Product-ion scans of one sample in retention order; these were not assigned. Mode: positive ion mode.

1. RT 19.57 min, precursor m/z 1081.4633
263.051 | 18
319.062 | 20
375.244 | 64
431.167 | 47
487.248 | 100
487.947 | 11
595.284 | 16
1036.098 | 2
1036.778 | 3

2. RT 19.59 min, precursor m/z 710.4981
224.106 | 100
224.816 | 4
375.274 | 3
431.285 | 12
487.214 | 70
654.316 | 4
692.421 | 2

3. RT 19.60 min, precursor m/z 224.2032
79.028 | 6
109.092 | 14
113.124 | 12
135.027 | 10
141.046 | 4
143.089 | 11
148.187 | 7
153.173 | 4
159.105 | 12
170.221 | 22
177.163 | 9
178.132 | 15
182.141 | 14
189.216 | 34
196.245 | 4
205.257 | 19
206.114 | 87
207.114 | 100
208.015 | 43
210.112 | 10

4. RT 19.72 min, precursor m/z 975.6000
263.034 | 7
319.120 | 15
320.116 | 8
321.166 | 2
375.174 | 47
376.238 | 57
377.239 | 16
431.252 | 34
432.266 | 49
433.258 | 20
487.290 | 55
488.339 | 100
489.328 | 58

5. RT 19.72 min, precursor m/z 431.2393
263.050 | 12
319.113 | 67
375.176 | 100

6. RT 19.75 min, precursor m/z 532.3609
319.110 | 4
320.116 | 2
373.143 | 2
375.176 | 66
376.180 | 83
415.195 | 3
431.239 | 52
432.243 | 100
487.303 | 14
488.306 | 50

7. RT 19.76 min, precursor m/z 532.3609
431.304 | 27
432.283 | 21
487.365 | 100
488.341 | 98

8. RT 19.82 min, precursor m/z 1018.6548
531.337 | 100
532.344 | 80
533.008 | 4
990.396 | 5

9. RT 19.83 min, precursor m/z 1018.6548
465.462 | 4
473.277 | 3
487.352 | 3
510.533 | 2
531.290 | 100
532.338 | 84
632.231 | 2
963.210 | 16
1000.497 | 5

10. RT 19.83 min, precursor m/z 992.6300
375.228 | 33
377.120 | 8
431.281 | 18
471.687 | 19
505.190 | 6
507.343 | 16
508.290 | 100
908.470 | 10
936.456 | 7
965.065 | 14
974.410 | 47
975.387 | 12
992.618 | 24

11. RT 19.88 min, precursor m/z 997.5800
509.270 | 66
510.317 | 100
511.329 | 54

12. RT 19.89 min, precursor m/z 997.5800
509.304 | 54
510.336 | 100
511.384 | 48
512.208 | 2
941.553 | 3

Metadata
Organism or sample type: Mus musculus
Instrument: LTQ Orbitrap Velos
Preparation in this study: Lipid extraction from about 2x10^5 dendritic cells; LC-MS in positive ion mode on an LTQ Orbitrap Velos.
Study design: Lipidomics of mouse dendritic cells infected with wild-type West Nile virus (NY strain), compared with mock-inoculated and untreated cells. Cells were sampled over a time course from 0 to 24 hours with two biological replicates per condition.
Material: dendritic cells
Method: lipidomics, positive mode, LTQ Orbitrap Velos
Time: 24 h
Treatment: mock inoculum
Title: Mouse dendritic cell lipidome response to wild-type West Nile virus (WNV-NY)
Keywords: omics, proteomics, West Nile virus
